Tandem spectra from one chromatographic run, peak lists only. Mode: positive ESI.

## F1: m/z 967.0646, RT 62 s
strong (>30%): 922.0092
medium (5-30%): 181.0817 204.0516 365.1005 430.0694 527.9415 562.9553 694.9244 751.7434 798.7049 812.6298 921.0448 922.9849 923.0236

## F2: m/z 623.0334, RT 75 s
strong (>30%): 221.1660 266.9898 306.8728 354.9667 389.1945 420.7911 431.8396 455.9820 475.9812 476.9922 477.9812 517.0009 540.0635 621.3164

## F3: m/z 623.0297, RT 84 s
strong (>30%): 457.9796 477.9856 540.0150 618.9952
medium (5-30%): 341.9176 355.0719 367.9785 455.9953 475.9803 477.0664 477.4398 484.9748 541.0084 614.7296

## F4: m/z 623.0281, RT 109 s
strong (>30%): 158.9690 226.9383 270.9869 351.9624 352.9326 373.0023 440.8087 475.9773 477.9830 478.7430 512.0366 540.0082 540.1102 623.0267

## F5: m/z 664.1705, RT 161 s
strong (>30%): 177.0348 184.0926 293.1020 437.1540 438.1501 535.1252 566.1920 664.1691
medium (5-30%): 254.0648 261.1219 439.1458 567.2061 568.1877 622.0312

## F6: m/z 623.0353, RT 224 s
strong (>30%): 130.0744 224.1055 295.1104 298.1059 302.1349 347.0978 424.9529 490.7618 492.7433 494.8171 530.8922 569.2462 579.8046 623.0260

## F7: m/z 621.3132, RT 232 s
strong (>30%): 124.9415 129.1037 135.0104 227.0642 311.2133 317.1750 383.2338 413.0840 414.1836 466.8967 533.1481 544.1604 602.6169 613.2968

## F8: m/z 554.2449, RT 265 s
strong (>30%): 554.2437
medium (5-30%): 86.1012 126.0297 148.0071 199.1633 279.1228 500.2348 518.2277 534.1931 536.2360 537.2328 537.2838 538.2702 539.2187

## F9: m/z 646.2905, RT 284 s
strong (>30%): 554.2398 555.2455
medium (5-30%): 124.0763 129.0629 146.0980 293.1430 377.2717 386.4699 403.1606 404.3469 570.2156 572.2642 607.2166 646.2839

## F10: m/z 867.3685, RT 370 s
strong (>30%): 453.1658 454.1685
medium (5-30%): 104.1164 177.0918 437.1975 438.1976 455.1663
weak (<5%): 133.0955 257.1309 365.1320 453.7459 455.2462 528.1613 663.8961

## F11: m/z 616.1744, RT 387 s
strong (>30%): 527.2170 557.1683 616.1725
medium (5-30%): 93.0759 124.9401 142.9499 229.9845 285.1827 333.2506 337.2709 465.4666 555.1636 558.1646 614.1717

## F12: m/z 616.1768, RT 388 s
strong (>30%): 616.1770
medium (5-30%): 95.0906 124.0852 243.1514 267.1620 321.2409 360.1387 522.2548 527.2121 557.1616 558.1655 559.1785 614.1747 614.2089

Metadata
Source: Mus musculus
Mass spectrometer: maXis
Method: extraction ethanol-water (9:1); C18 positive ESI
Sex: female
Genotype: germ free
Extract: ethanol-water (9:1)
Health: healthy
Project: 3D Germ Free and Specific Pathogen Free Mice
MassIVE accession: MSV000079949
